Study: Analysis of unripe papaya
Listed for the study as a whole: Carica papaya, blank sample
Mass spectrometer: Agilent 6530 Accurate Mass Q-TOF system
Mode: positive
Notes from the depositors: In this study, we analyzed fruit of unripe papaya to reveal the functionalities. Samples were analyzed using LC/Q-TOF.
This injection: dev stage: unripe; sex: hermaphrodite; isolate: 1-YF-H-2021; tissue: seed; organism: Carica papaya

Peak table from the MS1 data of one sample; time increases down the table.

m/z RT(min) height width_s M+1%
128.024 11.13 2.1e3 56 -
143.002 11.14 2.6e3 4 -
97.968 11.14 3.7e3 223 -
140.955 11.14 1.4e3 6 -
128.953 11.16 1.4e3 7 -
182.977 11.17 1.9e3 4 -
153.032 11.17 1.3e3 6 -
232.980 11.18 1.6e3 6 -
149.952 11.18 3.5e3 23 -
182.981 11.21 1.9e3 1 -
96.961 11.21 1.8e3 56 -
129.022 11.22 1.6e3 12 -
128.950 11.24 1.2e3 10 -
68.983 11.25 1.2e3 4 -
140.955 11.26 1.7e3 11 -
232.980 11.27 1.3e3 5 -
116.052 11.27 1.4e3 51 -
153.031 11.29 1.4e3 4 -
175.975 11.29 1.4e3 21 -
185.063 11.29 1.3e3 6 -
223.987 11.30 1.2e3 5 -
122.964 11.30 1.7e3 32 -
232.980 11.31 1.5e3 7 -
152.037 11.31 1.4e3 7 -
151.949 11.31 2.3e3 99 -
182.979 11.34 2.0e3 13 -
152.035 11.38 1.8e3 3 -
129.022 11.40 1.6e3 5 -
140.957 11.41 1.3e3 4 -
158.001 11.43 1.8e3 10 -
185.066 11.44 1.2e3 5 -
182.980 11.44 2.2e3 2 -
152.039 11.44 1.6e3 4 -
153.948 11.48 1.4e3 14 -
140.955 11.49 1.7e3 22 -
175.975 11.49 1.2e3 7 -
129.020 11.49 1.4e3 6 -
111.010 11.52 3.4e3 190 -
152.036 11.53 1.5e3 9 -
232.979 11.56 1.5e3 8 -
182.975 11.56 1.8e3 3 -
128.951 11.58 1.7e3 22 -
182.981 11.58 1.6e3 3 -
153.950 11.59 1.3e3 2 -
223.987 11.62 1.4e3 19 -
158.001 11.63 1.7e3 15 -
130.965 11.66 1.9e3 40 -
175.975 11.69 1.3e3 18 -
143.000 11.73 3.0e3 41 -
185.064 11.73 1.3e3 16 -
129.021 11.73 1.3e3 5 -
152.036 11.73 1.5e3 13 -
182.978 11.75 1.7e3 3 -
129.020 11.79 1.2e3 3 -
66.019 11.79 1.4e3 25 -
149.952 11.80 3.9e3 126 -
182.983 11.81 1.7e3 3 -
133.067 11.83 1.5e3 36 -
223.988 11.85 1.3e3 10 -
153.032 11.87 1.5e3 22 -
140.956 11.90 1.5e3 9 -
182.979 11.92 1.9e3 8 -
149.044 11.93 1.9e3 37 -
175.976 11.93 1.3e3 9 -
129.021 11.94 1.3e3 3 -
128.951 11.95 1.3e3 23 -
130.965 11.95 1.6e3 13 -
182.978 11.96 1.7e3 3 -
232.981 11.98 1.5e3 2 -
140.953 11.98 1.3e3 2 -
153.949 11.99 1.7e3 41 -
116.053 11.99 1.8e3 57 -
129.020 12.05 1.6e3 4 -
140.955 12.08 1.4e3 14 -
122.964 12.09 1.9e3 23 -
112.006 12.10 2.6e3 94 -
149.046 12.12 1.8e3 1 -
182.980 12.12 1.9e3 15 -
175.976 12.12 1.3e3 9 -
182.974 12.14 1.6e3 2 -
152.037 12.14 1.5e3 25 -
223.987 12.19 1.4e3 13 -
158.001 12.21 1.9e3 40 -
128.951 12.21 1.3e3 3 -
185.064 12.25 1.3e3 13 -
133.067 12.26 1.6e3 26 -
182.977 12.26 1.5e3 3 -
129.022 12.26 1.2e3 13 -
143.001 12.28 3.0e3 25 -
140.955 12.29 1.4e3 10 -
129.020 12.31 1.2e3 3 -
182.974 12.34 1.8e3 3 -
153.948 12.34 1.4e3 2 -
182.979 12.35 1.5e3 3 -
158.004 12.37 1.7e3 2 -
223.990 12.37 1.3e3 3 -
152.037 12.38 1.5e3 16 -
232.979 12.41 1.8e3 12 -
185.065 12.42 1.2e3 6 -
182.976 12.43 1.6e3 4 -
129.022 12.46 1.3e3 10 -
223.987 12.48 1.4e3 6 -
130.965 12.48 1.5e3 14 -
128.951 12.49 1.2e3 19 -
182.978 12.50 1.6e3 3 -
231.169 12.52 2.2e3 11 -
158.000 12.55 1.5e3 3 -
223.986 12.57 1.2e3 3 -
140.957 12.57 1.5e3 3 -
232.978 12.58 1.5e3 12 -
182.975 12.58 1.4e3 2 -
153.948 12.58 1.5e3 11 -
152.035 12.62 1.5e3 2 -
182.977 12.64 1.6e3 13 -
149.044 12.65 2.2e3 50 -
128.023 12.65 1.4e3 6 -
140.953 12.66 1.6e3 20 -
153.952 12.66 1.3e3 1 -
158.001 12.68 1.6e3 11 -
153.029 12.68 1.2e3 4 -
384.247 12.72 1.4e3 5 -
232.980 12.74 1.4e3 17 -
128.951 12.75 1.3e3 7 -
133.068 12.76 1.2e3 10 -
96.961 12.78 1.5e3 30 -
140.954 12.78 1.4e3 10 -
182.981 12.79 1.5e3 3 -
223.988 12.82 1.6e3 18 -
116.051 12.82 1.3e3 4 -
158.001 12.84 1.5e3 4 -
130.965 12.84 1.4e3 32 -
153.948 12.86 1.3e3 23 -
367.147 12.87 1.3e3 9 -
133.067 12.87 1.3e3 18 -
158.002 12.88 1.5e3 2 -
157.999 12.90 1.4e3 3 -
129.021 12.90 1.3e3 6 -
152.037 12.91 1.4e3 19 -
151.949 12.92 2.0e3 41 -
182.978 12.97 1.7e3 12 -
140.954 12.98 1.6e3 5 -
158.001 12.99 1.8e3 26 -
149.042 13.01 1.3e3 2 -
182.974 13.01 1.3e3 2 -
182.978 13.04 1.7e3 2 -
140.956 13.06 1.4e3 4 -
223.988 13.08 1.4e3 13 -
149.044 13.09 1.3e3 11 -
140.952 13.10 1.3e3 2 -
152.035 13.11 1.4e3 13 -
153.948 13.11 1.2e3 2 -
128.023 13.11 1.6e3 11 -
182.977 13.12 1.3e3 9 -
129.024 13.12 1.2e3 1 -
143.000 13.17 2.8e3 73 -
130.964 13.19 1.2e3 2 -
129.022 13.20 1.2e3 11 -
223.986 13.23 1.2e3 4 -
152.036 13.25 1.2e3 9 -
114.091 13.26 3.3e3 10 -
140.954 13.27 1.5e3 13 -
182.977 13.27 1.3e3 5 -
153.948 13.28 1.4e3 8 -
140.951 13.33 1.3e3 4 -
130.965 13.36 1.5e3 12 -
223.988 13.37 1.3e3 9 -
128.025 13.39 1.4e3 36 -
182.974 13.40 1.3e3 3 -
384.253 13.40 1.5e3 2 -
153.949 13.41 1.3e3 6 -
384.246 13.42 2.2e3 5 -
140.954 13.43 1.5e3 9 -
223.987 13.43 1.4e3 4 -
168.051 13.44 2.8e3 2 -
383.080 13.45 1.4e3 1 -
169.044 13.47 3.1e3 2 -
384.246 13.47 1.6e3 3 -
399.059 13.51 1.5e3 3 -
206.053 13.51 1.3e3 2 -
163.059 13.51 3.4e3 3 -
229.153 13.52 1.4e3 17 -
189.556 13.53 3.1e3 2 38
148.075 13.54 1.8e3 6 -
145.048 13.54 3.6e3 7 -
85.029 13.54 1.9e3 8 -
189.555 13.55 2.9e3 5 -
170.044 13.55 1.7e3 8 -
129.021 13.55 1.3e3 13 -
198.062 13.55 3.0e3 9 -
279.085 13.55 1.7e3 3 -
346.150 13.55 1.7e3 6 -
334.138 13.56 2.6e3 5 -
180.086 13.56 1.4e3 6 -
489.124 13.56 1.4e3 5 -
651.184 13.56 2.3e3 4 -
399.059 13.57 2.0e3 6 32
384.086 13.57 1.2e3 5 -
169.544 13.58 2.1e3 4 -
419.249 13.58 3.2e3 2 -
198.065 13.58 2.4e3 2 -
